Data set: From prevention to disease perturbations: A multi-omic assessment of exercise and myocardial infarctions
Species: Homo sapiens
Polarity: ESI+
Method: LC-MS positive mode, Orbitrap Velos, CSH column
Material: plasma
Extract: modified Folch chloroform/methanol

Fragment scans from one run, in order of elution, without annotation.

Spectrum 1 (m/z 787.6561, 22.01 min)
strong (>30%): 184.072
medium (5-30%): 185.063 186.082 769.717
weak (<5%): 768.784

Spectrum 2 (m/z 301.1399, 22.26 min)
strong (>30%): 137.107 245.160 282.153 283.234
medium (5-30%): 129.052 161.186 185.201 205.104 231.234 240.179 243.242 256.965 259.189 272.214

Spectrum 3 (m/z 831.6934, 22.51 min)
strong (>30%): 184.017 813.643
medium (5-30%): 185.026 446.311 447.292 812.567
weak (<5%): 186.010 385.242 386.314 575.383 648.529 771.564 772.591 801.249

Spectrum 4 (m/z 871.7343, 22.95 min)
strong (>30%): 688.533
medium (5-30%): 103.886 104.106 144.072 184.074 226.096 294.093 335.059 454.176 513.147 633.369 652.612 853.569 858.230

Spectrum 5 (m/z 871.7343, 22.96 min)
strong (>30%): 688.511 812.630
medium (5-30%): 633.377 686.531 687.519 811.908
weak (<5%): 689.445 759.553 813.734 835.682 836.757 841.842 853.570 854.691

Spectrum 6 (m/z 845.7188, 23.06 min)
strong (>30%): 184.084 607.331 662.598 816.128 827.679
medium (5-30%): 185.138 460.369 635.355 785.276 786.572 787.674 809.754 813.828 836.806

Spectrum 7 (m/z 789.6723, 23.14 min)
strong (>30%): 184.069
medium (5-30%): 185.025 186.101 771.682
weak (<5%): 770.696

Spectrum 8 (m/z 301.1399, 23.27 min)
strong (>30%): 240.937 244.927 255.156 282.267 283.200
medium (5-30%): 143.098 168.042 182.136 185.097 189.047 200.237 205.169 226.282 239.988

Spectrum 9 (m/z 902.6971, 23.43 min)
strong (>30%): 184.025
medium (5-30%): 592.603 842.637 843.725
weak (<5%): 550.355 554.365 568.492 574.501 719.694 841.652 866.714 883.668 884.669

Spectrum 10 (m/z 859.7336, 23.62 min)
strong (>30%): 184.073
medium (5-30%): 104.107 185.076 385.273 386.276 574.459 600.608 618.619 780.553 781.566 841.611
weak (<5%): 475.373 621.373 676.531

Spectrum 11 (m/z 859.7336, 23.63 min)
strong (>30%): 474.375 475.380 823.653 829.904 841.619
medium (5-30%): 385.259 386.349 574.465 618.694 621.376 676.477 800.605 824.643 830.790

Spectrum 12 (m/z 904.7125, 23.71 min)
strong (>30%): 183.953 844.591
medium (5-30%): 592.513 843.626 845.571
weak (<5%): 720.628 721.597 823.715 842.658 846.784 868.603 885.685 886.710 887.604
